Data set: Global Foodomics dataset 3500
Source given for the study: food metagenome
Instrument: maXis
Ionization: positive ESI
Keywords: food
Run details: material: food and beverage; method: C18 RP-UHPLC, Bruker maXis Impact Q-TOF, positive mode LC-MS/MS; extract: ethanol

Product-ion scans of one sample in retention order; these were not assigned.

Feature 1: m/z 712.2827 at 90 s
tall (> 40 %):
712.2836; 540.2028
medium (10–40 %):
684.2939; 512.1979; 369.1346
short (≤ 10 %):
685.2903; 622.0319; 557.2159; 542.2082; 541.2133; 522.1896; 483.1752; 370.1341; 325.1489

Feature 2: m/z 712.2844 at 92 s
tall (> 40 %):
712.2836
medium (10–40 %):
684.2850; 540.1985; 369.1363
short (≤ 10 %):
685.3009; 622.0238; 512.2057; 483.1744

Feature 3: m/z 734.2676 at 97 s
tall (> 40 %):
734.2678
short (≤ 10 %):
644.0022

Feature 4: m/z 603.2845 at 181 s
tall (> 40 %):
244.1287
medium (10–40 %):
585.2698; 360.1927; 338.1315; 261.1226; 245.1299; 227.1022; 209.0902; 208.1074; 201.1246; 197.1288; 169.1344; 147.0762
short (≤ 10 %):
586.2715; 409.2127; 407.1905; 233.1264; 183.1107

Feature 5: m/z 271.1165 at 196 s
tall (> 40 %):
137.0589
medium (10–40 %):
251.1171; 236.0942
short (≤ 10 %):
269.1291; 252.1219; 237.1003; 235.0866; 223.1220; 210.0897; 208.0977; 207.0922; 196.0989; 194.0968; 183.0948; 175.0749; 167.0740; 138.0630; 122.0349

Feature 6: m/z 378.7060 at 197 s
tall (> 40 %):
243.0869
medium (10–40 %):
377.1478; 244.0903; 172.0885; 110.0697
short (≤ 10 %):
359.1347; 263.1364; 216.0778; 129.1027

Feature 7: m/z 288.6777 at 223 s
tall (> 40 %):
223.1533; 110.0714
medium (10–40 %):
251.1523; 178.1337; 116.0702
short (≤ 10 %):
155.0972; 138.0613; 111.0709; 86.0936; 70.0670

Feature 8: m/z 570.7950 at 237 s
tall (> 40 %):
270.1190; 235.1442; 217.1322; 136.0750
medium (10–40 %):
537.2787; 502.2772; 480.2593; 474.2851; 365.2176; 337.2222; 318.1697; 317.6690; 263.1391; 245.1280; 218.1373; 183.1475; 155.0807; 110.0710

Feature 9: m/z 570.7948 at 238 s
tall (> 40 %):
270.1183; 235.1445; 217.1329; 136.0749
medium (10–40 %):
537.2781; 502.2778; 480.2556; 474.2816; 365.2180; 337.2188; 317.6658; 263.1382; 252.1338; 245.1272; 183.1495; 155.0813; 120.0819; 110.0710

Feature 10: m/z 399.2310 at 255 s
tall (> 40 %):
227.1189
medium (10–40 %):
271.0975; 255.1081; 228.1193; 120.0799; 116.0692
short (≤ 10 %):
342.1810; 294.1779; 283.1005; 217.1352; 197.1294; 195.1106; 169.1357; 167.1196; 158.0599; 130.0659; 126.0568

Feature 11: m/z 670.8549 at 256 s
tall (> 40 %):
634.3285; 300.1904; 201.1233; 173.1278
medium (10–40 %):
635.3289; 623.0366; 622.0274; 521.7608; 521.2622; 502.2764; 439.7332; 337.2211; 270.1188; 245.1302; 217.1348; 202.1242; 136.0741; 110.0719

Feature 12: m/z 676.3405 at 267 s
tall (> 40 %):
263.1380
medium (10–40 %):
376.1692; 264.1429; 229.0994; 226.1541; 217.1321; 166.0859
short (≤ 10 %):
676.3400; 389.2173; 326.1711; 245.1283; 209.0908; 201.1048; 181.0969; 129.1017; 120.0803; 104.0528; 70.0660
